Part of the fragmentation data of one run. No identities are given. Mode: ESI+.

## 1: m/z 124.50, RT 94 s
(70.064, 100)
(118.085, 43)
(58.064, 40)
(59.071, 19)
(72.080, 14)
(114.065, 13)
(116.069, 11)
(60.043, 11)
(84.043, 10)
(55.053, 8)
(71.065, 8)
(56.048, 7)
(104.105, 6)
(61.038, 6)
(90.054, 5)
(119.087, 5)
(83.059, 4)
(82.025, 4)
(60.079, 3)
(80.947, 3)
(68.048, 3)
(57.056, 3)
(86.069, 3)
(84.080, 3)
(83.021, 2)
(85.074, 2)
(87.043, 2)
(117.067, 2)

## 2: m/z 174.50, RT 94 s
(162.111, 100)
(118.085, 85)
(70.064, 63)
(157.096, 45)
(85.027, 37)
(143.117, 35)
(103.038, 33)
(130.085, 31)
(59.062, 27)
(60.080, 26)
(84.079, 25)
(171.075, 20)
(84.043, 20)
(116.068, 16)
(102.089, 16)
(58.064, 14)
(163.115, 14)
(100.074, 14)
(145.047, 13)
(80.947, 13)
(163.057, 11)
(160.096, 10)
(110.070, 9)
(127.037, 9)
(57.033, 9)
(158.096, 8)
(56.049, 8)
(90.976, 7)

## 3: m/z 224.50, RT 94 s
(203.052, 100)
(204.057, 38)
(80.948, 17)
(90.977, 12)
(205.060, 11)
(104.992, 11)
(127.123, 11)
(157.097, 9)
(191.038, 9)
(205.157, 9)
(82.945, 7)
(158.964, 6)
(211.156, 6)
(160.034, 6)
(210.121, 6)
(70.065, 6)
(61.039, 5)
(188.101, 5)
(113.107, 5)
(149.024, 5)
(114.065, 4)
(162.052, 4)
(153.104, 4)
(118.085, 4)
(215.017, 4)
(219.031, 4)
(212.139, 4)
(177.059, 4)

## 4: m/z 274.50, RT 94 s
(203.053, 100)
(80.948, 50)
(149.024, 36)
(225.034, 27)
(204.056, 25)
(165.014, 24)
(104.992, 24)
(160.035, 20)
(82.945, 18)
(135.003, 15)
(162.050, 11)
(205.058, 9)
(232.104, 9)
(90.977, 7)
(221.017, 7)
(161.033, 6)
(150.025, 6)
(191.042, 6)
(258.111, 6)
(116.992, 5)
(216.924, 5)
(154.969, 5)
(138.054, 5)
(96.922, 5)
(164.030, 4)
(138.906, 4)
(158.965, 4)
(220.067, 4)

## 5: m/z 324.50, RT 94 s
(203.052, 100)
(80.948, 25)
(204.056, 20)
(160.034, 20)
(191.039, 13)
(136.048, 13)
(162.049, 9)
(82.944, 9)
(138.905, 9)
(216.922, 9)
(172.980, 8)
(158.963, 7)
(90.977, 6)
(140.902, 6)
(138.052, 5)
(219.026, 5)
(154.968, 5)
(301.141, 5)
(232.102, 4)
(164.028, 4)
(104.992, 4)
(232.998, 4)
(280.962, 4)
(134.019, 4)
(205.059, 3)
(280.092, 3)
(161.033, 3)
(261.011, 3)

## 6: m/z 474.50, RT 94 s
(203.053, 100)
(216.922, 57)
(191.041, 37)
(314.778, 35)
(198.862, 33)
(256.821, 33)
(196.866, 32)
(80.947, 32)
(160.035, 29)
(318.969, 27)
(312.781, 25)
(226.950, 25)
(254.824, 23)
(316.777, 22)
(218.920, 20)
(206.895, 19)
(341.019, 18)
(280.963, 18)
(320.965, 17)
(338.919, 17)
(162.049, 16)
(445.118, 16)
(258.818, 15)
(164.028, 14)
(467.098, 13)
(220.066, 13)
(280.091, 12)
(316.940, 12)

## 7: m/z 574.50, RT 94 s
(256.822, 100)
(198.863, 82)
(196.867, 67)
(254.824, 64)
(203.053, 58)
(338.922, 53)
(216.924, 52)
(372.739, 48)
(374.737, 48)
(160.035, 47)
(258.819, 47)
(191.041, 45)
(378.924, 44)
(206.895, 36)
(376.931, 33)
(280.090, 27)
(80.948, 26)
(200.860, 25)
(162.051, 25)
(280.964, 22)
(232.105, 22)
(208.891, 21)
(226.953, 21)
(340.920, 21)
(266.853, 20)
(164.031, 20)
(335.912, 20)
(370.741, 19)

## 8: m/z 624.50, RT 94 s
(203.052, 100)
(256.820, 74)
(254.823, 61)
(432.695, 42)
(430.695, 41)
(258.815, 37)
(191.039, 34)
(383.116, 32)
(216.922, 32)
(338.915, 29)
(610.184, 26)
(198.862, 23)
(434.690, 22)
(428.698, 21)
(396.876, 20)
(196.863, 19)
(160.032, 19)
(206.892, 18)
(280.089, 18)
(355.070, 16)
(456.833, 15)
(314.777, 15)
(615.137, 15)
(316.775, 15)
(434.877, 14)
(436.882, 14)
(226.950, 14)
(398.876, 14)

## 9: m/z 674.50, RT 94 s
(203.051, 100)
(256.819, 46)
(488.651, 32)
(191.039, 31)
(254.822, 31)
(383.114, 31)
(216.921, 28)
(372.736, 25)
(374.731, 20)
(314.778, 20)
(258.816, 19)
(494.833, 19)
(280.089, 17)
(312.782, 17)
(492.844, 16)
(160.034, 16)
(496.840, 15)
(657.217, 15)
(338.919, 14)
(430.694, 14)
(456.832, 14)
(306.965, 14)
(219.025, 14)
(196.865, 13)
(486.660, 13)
(226.948, 13)
(432.694, 13)
(198.861, 13)

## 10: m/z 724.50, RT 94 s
(203.053, 100)
(383.117, 41)
(256.823, 15)
(191.041, 14)
(254.824, 14)
(374.736, 14)
(372.739, 14)
(550.606, 13)
(280.091, 12)
(430.698, 12)
(548.608, 12)
(432.696, 11)
(546.612, 11)
(219.025, 10)
(370.740, 9)
(204.058, 9)
(258.817, 9)
(552.793, 8)
(554.798, 8)
(160.036, 7)
(490.655, 7)
(216.925, 7)
(596.764, 7)
(712.670, 7)
(232.104, 7)
(384.122, 6)
(538.791, 6)
(540.794, 6)

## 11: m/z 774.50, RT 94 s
(203.051, 100)
(383.112, 49)
(606.566, 29)
(608.565, 27)
(432.687, 25)
(666.523, 25)
(604.567, 24)
(430.694, 24)
(490.650, 23)
(664.528, 22)
(548.609, 20)
(546.612, 17)
(219.025, 17)
(488.652, 15)
(372.740, 15)
(722.487, 14)
(428.699, 14)
(434.686, 14)
(550.608, 14)
(668.516, 13)
(256.818, 13)
(191.039, 12)
(610.555, 12)
(724.485, 12)
(662.531, 11)
(586.726, 11)
(762.612, 11)
(576.711, 10)

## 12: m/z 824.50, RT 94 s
(203.052, 100)
(383.115, 63)
(666.521, 20)
(664.525, 19)
(219.025, 17)
(780.442, 16)
(782.433, 15)
(488.652, 14)
(490.653, 13)
(802.418, 12)
(548.609, 12)
(784.438, 12)
(384.111, 11)
(550.609, 10)
(668.524, 10)
(606.569, 10)
(724.468, 9)
(803.600, 9)
(662.530, 9)
(786.435, 9)
(280.091, 9)
(546.612, 8)
(430.696, 8)
(722.487, 8)
(191.039, 8)
(778.440, 8)
(656.710, 8)
(204.054, 8)

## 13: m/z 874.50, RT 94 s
(203.052, 100)
(383.117, 67)
(782.447, 17)
(780.441, 16)
(219.026, 13)
(784.443, 12)
(680.499, 11)
(384.119, 11)
(678.510, 10)
(670.694, 10)
(682.498, 9)
(191.040, 9)
(204.056, 9)
(859.552, 8)
(490.650, 8)
(778.459, 8)
(869.555, 8)
(794.442, 8)
(280.092, 8)
(863.529, 8)
(690.658, 8)
(800.425, 7)
(856.710, 7)
(798.410, 7)
(861.507, 7)
(860.587, 7)
(865.670, 7)
(804.598, 7)

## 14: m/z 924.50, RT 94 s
(203.053, 100)
(383.115, 89)
(784.437, 24)
(798.426, 23)
(548.610, 21)
(219.027, 21)
(550.612, 18)
(786.433, 18)
(722.483, 17)
(726.479, 17)
(782.433, 17)
(906.542, 16)
(800.410, 15)
(724.483, 14)
(546.616, 14)
(901.653, 14)
(384.119, 13)
(796.429, 12)
(918.598, 12)
(780.438, 12)
(606.574, 11)
(912.605, 11)
(726.664, 10)
(280.093, 10)
(732.672, 10)
(608.564, 10)
(191.041, 10)
(867.533, 9)

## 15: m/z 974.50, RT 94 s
(203.053, 100)
(383.116, 75)
(780.439, 51)
(782.439, 45)
(784.436, 39)
(958.319, 25)
(798.415, 24)
(786.440, 21)
(800.404, 21)
(796.407, 20)
(956.307, 20)
(861.525, 20)
(219.027, 20)
(778.454, 18)
(962.319, 17)
(859.529, 17)
(606.566, 16)
(666.516, 15)
(794.432, 15)
(954.328, 14)
(664.523, 14)
(608.558, 14)
(960.315, 14)
(959.620, 14)
(972.279, 13)
(788.458, 13)
(384.119, 13)
(950.566, 12)

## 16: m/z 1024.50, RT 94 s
(203.052, 100)
(383.116, 95)
(780.443, 50)
(782.442, 47)
(784.435, 40)
(786.438, 25)
(778.448, 25)
(798.414, 23)
(796.420, 21)
(219.027, 21)
(384.114, 20)
(802.407, 18)
(1007.600, 15)
(794.421, 15)
(892.541, 15)
(800.425, 14)
(861.550, 12)
(666.520, 12)
(1003.569, 12)
(1014.261, 11)
(1013.551, 11)
(842.402, 10)
(191.042, 10)
(1002.454, 10)
(866.551, 10)
(857.564, 10)
(1012.427, 10)
(1012.286, 10)

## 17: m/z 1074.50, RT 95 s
(203.051, 100)
(383.116, 98)
(782.438, 33)
(780.440, 30)
(784.437, 28)
(1066.420, 22)
(384.117, 20)
(778.444, 18)
(798.411, 17)
(800.414, 17)
(219.025, 16)
(859.536, 16)
(1068.399, 16)
(1056.414, 15)
(877.546, 14)
(191.039, 13)
(1060.388, 13)
(1072.400, 13)
(1071.414, 13)
(1069.721, 12)
(1063.510, 12)
(912.486, 12)
(280.092, 12)
(794.431, 12)
(792.454, 12)
(1070.417, 11)
(1064.461, 11)
(960.575, 11)

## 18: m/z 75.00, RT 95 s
(60.043, 100)
(59.059, 90)
(61.039, 39)
(70.064, 33)
(58.065, 30)
(55.054, 9)
(56.049, 8)
(57.056, 7)
(72.079, 6)
(53.002, 4)
(62.044, 3)
(68.049, 2)
(71.065, 2)

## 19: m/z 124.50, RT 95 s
(70.065, 100)
(118.087, 53)
(58.065, 43)
(60.045, 21)
(72.081, 18)
(116.071, 17)
(59.073, 16)
(114.067, 16)
(84.045, 15)
(56.050, 10)
(61.040, 9)
(71.067, 9)
(104.109, 8)
(55.055, 8)
(90.056, 7)
(83.061, 6)
(82.027, 6)
(60.081, 5)
(119.090, 5)
(117.067, 4)
(80.949, 4)
(84.081, 4)
(85.077, 3)
(68.049, 3)
(57.056, 3)
(90.977, 3)
(86.069, 3)
(87.046, 3)

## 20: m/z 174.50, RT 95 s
(162.113, 100)
(118.087, 82)
(70.065, 56)
(157.098, 49)
(143.118, 35)
(85.028, 34)
(103.038, 31)
(130.087, 31)
(84.080, 31)
(59.061, 24)
(60.080, 21)
(171.077, 21)
(116.070, 19)
(163.118, 17)
(145.051, 15)
(100.075, 15)
(80.947, 13)
(58.065, 11)
(160.098, 11)
(102.091, 11)
(158.098, 10)
(163.059, 10)
(127.040, 9)
(110.070, 7)
(90.977, 7)
(57.034, 6)
(131.085, 6)
(85.064, 6)

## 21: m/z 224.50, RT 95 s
(203.052, 100)
(204.057, 46)
(80.948, 18)
(205.061, 14)
(90.976, 12)
(127.122, 11)
(157.097, 10)
(82.945, 7)
(104.992, 6)
(188.103, 6)
(162.049, 6)
(191.041, 6)
(70.065, 6)
(205.156, 5)
(153.101, 5)
(118.086, 5)
(160.034, 5)
(114.066, 5)
(61.040, 5)
(144.101, 4)
(158.964, 4)
(215.016, 4)
(212.135, 4)
(210.121, 4)
(149.023, 3)
(211.156, 3)
(113.107, 3)
(200.101, 3)

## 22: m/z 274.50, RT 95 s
(203.053, 100)
(80.947, 67)
(149.023, 30)
(104.992, 23)
(160.035, 23)
(225.035, 21)
(82.945, 21)
(204.057, 21)
(165.014, 20)
(162.050, 13)
(135.004, 13)
(205.060, 10)
(90.976, 9)
(161.035, 7)
(232.104, 7)
(216.923, 6)
(221.020, 6)
(154.969, 5)
(258.112, 5)
(96.922, 5)
(138.053, 5)
(116.992, 5)
(158.964, 4)
(191.042, 4)
(138.907, 4)
(226.040, 4)
(164.029, 4)
(174.014, 3)

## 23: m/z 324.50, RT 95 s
(203.051, 100)
(80.946, 30)
(160.034, 21)
(136.047, 17)
(191.039, 14)
(204.053, 13)
(82.944, 11)
(162.048, 10)
(138.904, 10)
(216.922, 8)
(140.902, 7)
(158.964, 6)
(172.978, 6)
(138.052, 6)
(90.975, 5)
(164.028, 5)
(154.967, 5)
(164.919, 5)
(280.960, 5)
(161.030, 4)
(194.961, 4)
(232.104, 4)
(134.017, 4)
(219.025, 4)
(220.066, 4)
(174.012, 4)
(104.991, 4)
(218.919, 4)

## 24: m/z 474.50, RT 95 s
(203.052, 100)
(216.921, 68)
(256.819, 50)
(314.777, 49)
(160.034, 40)
(198.861, 39)
(80.946, 39)
(196.863, 38)
(191.040, 38)
(254.823, 34)
(318.965, 33)
(316.773, 32)
(226.950, 31)
(312.781, 27)
(338.918, 24)
(162.049, 24)
(280.960, 23)
(258.816, 23)
(218.918, 22)
(206.893, 19)
(445.116, 19)
(467.097, 19)
(341.017, 17)
(429.086, 17)
(318.771, 16)
(320.965, 16)
(316.935, 16)
(280.090, 15)

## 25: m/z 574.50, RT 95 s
(256.820, 100)
(254.823, 60)
(191.040, 60)
(198.861, 59)
(338.919, 53)
(160.033, 50)
(196.864, 46)
(258.816, 45)
(203.051, 42)
(216.922, 41)
(372.738, 38)
(374.733, 35)
(280.091, 29)
(162.049, 27)
(80.947, 24)
(378.922, 24)
(200.858, 23)
(340.913, 23)
(218.917, 20)
(232.102, 20)
(206.893, 20)
(335.901, 20)
(220.066, 19)
(370.740, 18)
(208.888, 18)
(280.961, 17)
(400.827, 17)
(376.925, 17)

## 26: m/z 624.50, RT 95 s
(256.820, 100)
(203.052, 97)
(254.824, 67)
(191.041, 47)
(432.696, 46)
(258.818, 44)
(430.698, 44)
(216.924, 40)
(196.865, 35)
(198.864, 32)
(434.691, 31)
(338.921, 30)
(280.094, 29)
(383.116, 25)
(160.034, 25)
(396.880, 24)
(355.072, 24)
(610.180, 23)
(428.701, 22)
(206.892, 20)
(372.738, 20)
(314.779, 20)
(374.733, 18)
(398.876, 18)
(232.104, 18)
(220.068, 17)
(226.950, 17)
(454.843, 16)

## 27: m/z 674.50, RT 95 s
(203.053, 100)
(256.820, 37)
(383.117, 34)
(490.658, 31)
(254.823, 28)
(488.655, 26)
(216.922, 24)
(314.776, 23)
(191.040, 23)
(258.817, 20)
(372.739, 20)
(496.844, 18)
(374.737, 17)
(312.780, 16)
(370.739, 16)
(494.844, 16)
(657.218, 15)
(486.665, 15)
(280.093, 13)
(226.950, 12)
(219.026, 12)
(316.778, 12)
(338.921, 12)
(196.864, 12)
(432.696, 12)
(198.861, 12)
(160.034, 12)
(218.918, 11)

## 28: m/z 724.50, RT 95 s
(203.053, 100)
(383.117, 34)
(372.740, 13)
(256.822, 12)
(219.028, 10)
(374.735, 9)
(204.057, 9)
(216.924, 8)
(552.801, 8)
(254.823, 8)
(191.041, 7)
(548.609, 7)
(370.742, 7)
(430.697, 7)
(550.606, 6)
(432.689, 6)
(258.820, 5)
(376.735, 5)
(384.118, 5)
(538.807, 5)
(550.786, 5)
(454.831, 5)
(540.795, 5)
(514.796, 4)
(198.862, 4)
(280.093, 4)
(546.610, 4)
(490.651, 4)

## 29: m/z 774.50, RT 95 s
(203.052, 100)
(383.115, 43)
(606.566, 29)
(430.698, 24)
(432.694, 22)
(608.564, 20)
(604.571, 18)
(548.609, 18)
(664.533, 17)
(488.654, 16)
(666.519, 16)
(668.517, 15)
(434.690, 14)
(610.563, 14)
(256.820, 14)
(546.609, 13)
(204.054, 12)
(428.699, 12)
(374.729, 11)
(372.736, 11)
(191.040, 11)
(254.822, 11)
(219.024, 11)
(550.608, 11)
(724.487, 11)
(216.922, 10)
(662.534, 10)
(280.092, 9)

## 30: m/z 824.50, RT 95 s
(203.053, 100)
(383.119, 46)
(666.525, 17)
(782.452, 16)
(664.524, 14)
(488.654, 13)
(204.055, 12)
(219.026, 11)
(662.531, 10)
(784.439, 10)
(780.449, 9)
(548.613, 8)
(546.614, 7)
(430.696, 7)
(432.692, 7)
(254.824, 7)
(722.488, 7)
(668.520, 7)
(384.120, 6)
(550.605, 6)
(820.550, 6)
(191.042, 6)
(606.568, 6)
(216.924, 6)
(724.487, 6)
(670.716, 6)
(453.836, 6)
(778.467, 5)

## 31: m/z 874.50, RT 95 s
(203.053, 100)
(383.116, 75)
(780.444, 41)
(782.433, 39)
(863.534, 27)
(784.427, 25)
(191.040, 24)
(680.505, 23)
(857.531, 19)
(861.529, 19)
(796.413, 18)
(778.452, 18)
(798.417, 17)
(219.027, 17)
(859.531, 17)
(800.413, 16)
(858.645, 16)
(854.736, 15)
(865.529, 15)
(280.093, 14)
(716.676, 14)
(786.441, 14)
(862.568, 13)
(686.579, 13)
(682.500, 13)
(817.597, 13)
(688.673, 13)
(666.525, 13)

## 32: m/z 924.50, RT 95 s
(203.052, 100)
(383.116, 60)
(782.439, 18)
(550.604, 17)
(798.422, 16)
(784.441, 16)
(548.604, 15)
(724.485, 15)
(219.027, 15)
(786.438, 14)
(722.482, 13)
(921.572, 13)
(800.407, 11)
(726.485, 11)
(796.415, 11)
(546.609, 11)
(780.450, 11)
(384.115, 10)
(606.574, 10)
(748.624, 9)
(430.701, 9)
(908.539, 9)
(740.470, 9)
(726.671, 9)
(280.092, 9)
(738.463, 8)
(788.441, 8)
(730.673, 8)

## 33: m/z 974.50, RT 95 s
(383.116, 100)
(203.052, 94)
(782.437, 38)
(780.454, 29)
(784.440, 23)
(384.116, 20)
(219.027, 19)
(778.438, 18)
(798.412, 17)
(796.418, 16)
(800.409, 16)
(956.307, 13)
(666.519, 13)
(786.438, 12)
(958.312, 12)
(606.571, 11)
(802.412, 11)
(861.546, 11)
(191.039, 11)
(608.566, 10)
(960.305, 10)
(774.637, 10)
(748.637, 10)
(794.447, 10)
(865.542, 10)
(957.625, 9)
(788.639, 9)
(959.629, 9)

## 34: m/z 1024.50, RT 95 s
(203.052, 100)
(383.115, 84)
(782.436, 63)
(780.446, 45)
(784.439, 45)
(778.450, 34)
(796.420, 27)
(786.442, 23)
(798.413, 23)
(219.025, 21)
(802.406, 17)
(1022.567, 17)
(800.407, 15)
(892.527, 14)
(863.534, 14)
(788.432, 14)
(1010.260, 13)
(794.426, 13)
(984.648, 12)
(964.666, 12)
(191.041, 12)
(1014.967, 12)
(384.120, 11)
(929.669, 11)
(1004.491, 11)
(790.466, 11)
(804.403, 11)
(1002.658, 10)

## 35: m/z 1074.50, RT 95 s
(383.117, 100)
(203.052, 70)
(780.442, 31)
(782.436, 19)
(384.117, 16)
(219.026, 16)
(786.442, 11)
(982.694, 10)
(798.404, 10)
(890.567, 10)
(800.411, 9)
(1062.408, 9)
(881.542, 8)
(1066.415, 8)
(784.447, 8)
(1051.633, 8)
(800.815, 8)
(958.324, 7)
(1055.624, 7)
(861.535, 7)
(876.510, 7)
(1059.502, 7)
(1072.573, 7)
(796.421, 7)
(1067.501, 6)
(1052.401, 6)
(877.527, 6)
(960.540, 6)

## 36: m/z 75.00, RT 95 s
(60.044, 100)
(59.060, 76)
(61.041, 37)
(58.066, 33)
(70.065, 28)
(55.055, 6)
(57.057, 5)
(56.049, 5)
(72.082, 4)
(53.002, 4)
(68.049, 3)
(59.863, 2)

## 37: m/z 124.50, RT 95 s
(70.065, 100)
(118.087, 50)
(58.065, 46)
(59.072, 21)
(116.071, 17)
(60.045, 17)
(72.081, 16)
(114.067, 16)
(84.045, 14)
(55.055, 10)
(71.067, 9)
(104.108, 8)
(56.050, 7)
(90.056, 7)
(61.040, 6)
(119.090, 5)
(80.949, 4)
(60.081, 4)
(117.069, 4)
(82.027, 4)
(83.061, 3)
(57.058, 3)
(86.069, 3)
(68.050, 3)
(85.076, 3)
(87.046, 3)
(83.023, 2)
(115.067, 2)

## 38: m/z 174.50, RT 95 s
(162.113, 100)
(118.086, 87)
(70.064, 65)
(157.097, 52)
(85.028, 42)
(103.038, 41)
(143.118, 31)
(84.043, 28)
(130.086, 27)
(60.080, 26)
(84.080, 23)
(59.061, 23)
(171.077, 21)
(116.070, 20)
(163.116, 16)
(80.947, 15)
(100.075, 15)
(145.050, 13)
(58.065, 13)
(160.097, 12)
(163.060, 12)
(158.097, 11)
(102.090, 10)
(57.033, 9)
(127.038, 9)
(110.071, 9)
(90.977, 8)
(160.037, 7)

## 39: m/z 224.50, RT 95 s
(203.052, 100)
(204.056, 27)
(80.947, 20)
(157.096, 11)
(127.122, 11)
(90.976, 11)
(205.061, 9)
(205.159, 8)
(191.040, 7)
(104.992, 7)
(70.065, 6)
(82.944, 6)
(188.102, 5)
(160.034, 5)
(113.108, 5)
(211.154, 4)
(114.065, 4)
(144.101, 4)
(212.138, 4)
(210.122, 4)
(118.085, 4)
(61.039, 4)
(149.022, 4)
(200.104, 4)
(162.050, 3)
(153.102, 3)
(109.074, 3)
(96.921, 3)

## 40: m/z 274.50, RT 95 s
(203.052, 100)
(80.946, 66)
(149.022, 35)
(104.991, 23)
(82.943, 22)
(160.034, 22)
(225.035, 22)
(165.012, 19)
(162.049, 13)
(135.001, 13)
(204.056, 13)
(90.975, 10)
(232.103, 8)
(161.034, 8)
(221.019, 7)
(205.061, 7)
(216.923, 6)
(96.920, 5)
(116.991, 5)
(191.038, 5)
(164.029, 5)
(150.024, 5)
(138.050, 5)
(138.904, 5)
(154.967, 4)
(174.014, 4)
(158.962, 4)
(140.902, 4)

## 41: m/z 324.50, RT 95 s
(203.051, 100)
(80.946, 30)
(160.032, 22)
(191.038, 17)
(204.055, 15)
(136.046, 13)
(162.048, 13)
(82.943, 11)
(138.905, 10)
(216.921, 8)
(172.978, 7)
(158.962, 6)
(154.968, 6)
(164.026, 6)
(140.901, 6)
(90.975, 5)
(232.101, 5)
(280.091, 4)
(280.959, 4)
(161.031, 4)
(194.960, 4)
(104.989, 4)
(162.949, 4)
(301.140, 4)
(138.052, 4)
(232.994, 4)
(96.919, 4)
(220.067, 3)

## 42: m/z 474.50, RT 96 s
(203.051, 100)
(216.922, 62)
(256.819, 42)
(160.033, 41)
(314.780, 40)
(191.039, 39)
(196.864, 37)
(316.776, 33)
(80.946, 32)
(198.861, 30)
(318.966, 29)
(254.823, 28)
(226.949, 27)
(312.780, 26)
(162.048, 25)
(280.960, 21)
(445.116, 21)
(341.016, 20)
(218.919, 20)
(338.919, 20)
(206.893, 19)
(258.816, 17)
(320.963, 15)
(164.029, 15)
(280.091, 14)
(316.935, 13)
(467.099, 12)
(429.086, 12)

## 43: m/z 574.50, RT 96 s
(256.820, 100)
(196.864, 72)
(198.861, 64)
(338.918, 62)
(254.822, 61)
(191.040, 61)
(203.051, 58)
(160.034, 56)
(216.921, 53)
(372.733, 46)
(258.815, 44)
(378.921, 42)
(376.928, 40)
(374.735, 39)
(206.894, 34)
(162.048, 34)
(280.092, 29)
(335.910, 28)
(340.915, 28)
(232.102, 27)
(80.947, 27)
(208.888, 26)
(456.826, 26)
(392.795, 25)
(218.918, 25)
(164.028, 24)
(200.858, 23)
(226.949, 23)

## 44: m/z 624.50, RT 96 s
(203.052, 100)
(256.821, 77)
(254.823, 49)
(258.818, 39)
(432.693, 38)
(430.695, 38)
(191.041, 38)
(216.922, 36)
(383.115, 33)
(198.862, 27)
(196.863, 26)
(610.185, 24)
(314.777, 24)
(338.919, 24)
(160.034, 23)
(280.091, 23)
(434.691, 22)
(396.879, 21)
(232.101, 20)
(398.876, 18)
(226.949, 18)
(374.733, 18)
(355.066, 18)
(456.831, 17)
(611.183, 17)
(316.776, 17)
(266.848, 16)
(372.737, 16)

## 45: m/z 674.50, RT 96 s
(203.052, 100)
(256.820, 38)
(383.115, 33)
(490.652, 33)
(488.652, 32)
(254.821, 25)
(216.923, 24)
(191.040, 22)
(314.779, 22)
(494.840, 20)
(372.738, 19)
(312.784, 18)
(160.034, 17)
(258.817, 16)
(316.775, 16)
(492.843, 16)
(226.950, 15)
(196.864, 15)
(430.695, 15)
(374.735, 14)
(338.923, 14)
(280.093, 14)
(657.221, 14)
(514.797, 14)
(198.860, 14)
(456.833, 12)
(516.769, 12)
(219.027, 11)

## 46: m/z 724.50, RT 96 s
(203.051, 100)
(383.115, 30)
(372.737, 18)
(256.819, 16)
(374.733, 15)
(216.920, 14)
(191.039, 13)
(254.823, 13)
(548.605, 12)
(280.088, 12)
(430.697, 12)
(219.024, 12)
(370.736, 11)
(258.813, 11)
(432.691, 10)
(226.950, 10)
(546.607, 10)
(714.673, 9)
(204.055, 9)
(550.601, 9)
(569.742, 8)
(528.772, 8)
(715.775, 8)
(538.796, 7)
(454.829, 7)
(530.764, 7)
(338.913, 7)
(160.031, 7)

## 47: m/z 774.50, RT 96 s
(203.051, 100)
(383.112, 47)
(430.695, 19)
(432.689, 17)
(606.563, 16)
(608.561, 13)
(664.523, 12)
(219.024, 12)
(604.572, 11)
(548.612, 11)
(666.527, 10)
(372.737, 10)
(488.651, 10)
(256.819, 10)
(434.687, 9)
(204.054, 9)
(384.120, 8)
(550.604, 8)
(610.562, 8)
(662.528, 8)
(546.616, 7)
(254.822, 7)
(216.922, 7)
(428.695, 7)
(588.724, 6)
(668.525, 6)
(191.038, 6)
(610.755, 6)

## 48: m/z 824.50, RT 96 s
(203.053, 100)
(383.116, 49)
(782.438, 19)
(664.530, 19)
(666.525, 17)
(219.028, 15)
(780.437, 15)
(490.655, 14)
(662.525, 14)
(724.485, 13)
(548.612, 12)
(488.654, 12)
(204.054, 11)
(784.440, 10)
(550.604, 10)
(191.041, 9)
(668.521, 9)
(786.432, 9)
(430.692, 9)
(604.573, 9)
(632.707, 8)
(658.711, 8)
(216.923, 8)
(384.119, 8)
(608.563, 8)
(800.428, 7)
(778.456, 7)
(644.678, 7)

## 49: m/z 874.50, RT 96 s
(203.052, 100)
(383.115, 52)
(782.432, 23)
(780.441, 21)
(784.439, 17)
(219.027, 16)
(796.417, 14)
(861.527, 12)
(863.552, 11)
(798.418, 11)
(680.503, 10)
(859.529, 10)
(716.657, 10)
(490.650, 10)
(682.496, 9)
(692.654, 9)
(778.441, 9)
(191.042, 8)
(870.724, 8)
(862.529, 8)
(664.528, 8)
(748.611, 7)
(204.056, 7)
(678.508, 7)
(832.574, 7)
(855.516, 7)
(817.565, 7)
(572.745, 7)

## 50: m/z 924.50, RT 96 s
(203.052, 100)
(383.116, 83)
(219.025, 16)
(384.116, 15)
(546.611, 13)
(784.443, 12)
(550.605, 12)
(782.447, 12)
(780.439, 12)
(724.478, 12)
(548.612, 11)
(606.570, 11)
(798.413, 11)
(722.479, 10)
(726.491, 9)
(920.512, 8)
(916.648, 8)
(728.673, 8)
(430.697, 8)
(871.660, 7)
(919.632, 7)
(786.433, 7)
(204.054, 7)
(794.435, 7)
(762.604, 7)
(778.454, 7)
(918.620, 7)
(728.499, 6)

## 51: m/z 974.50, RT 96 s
(383.114, 100)
(203.052, 84)
(782.438, 37)
(780.432, 33)
(784.433, 29)
(384.116, 25)
(798.415, 18)
(786.431, 15)
(219.026, 15)
(800.402, 13)
(606.572, 13)
(956.313, 11)
(608.566, 11)
(954.324, 11)
(802.415, 11)
(774.647, 10)
(794.441, 10)
(802.722, 10)
(862.565, 10)
(778.443, 10)
(788.628, 10)
(191.040, 9)
(863.532, 9)
(790.683, 9)
(960.319, 9)
(796.415, 9)
(962.328, 9)
(838.738, 9)

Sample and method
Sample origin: Homo sapiens
Mass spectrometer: TripleTOF 5600+
Clinical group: NASH with hepatocellular carcinoma
Material: serum
Method: SWATH positive mode
Dataset: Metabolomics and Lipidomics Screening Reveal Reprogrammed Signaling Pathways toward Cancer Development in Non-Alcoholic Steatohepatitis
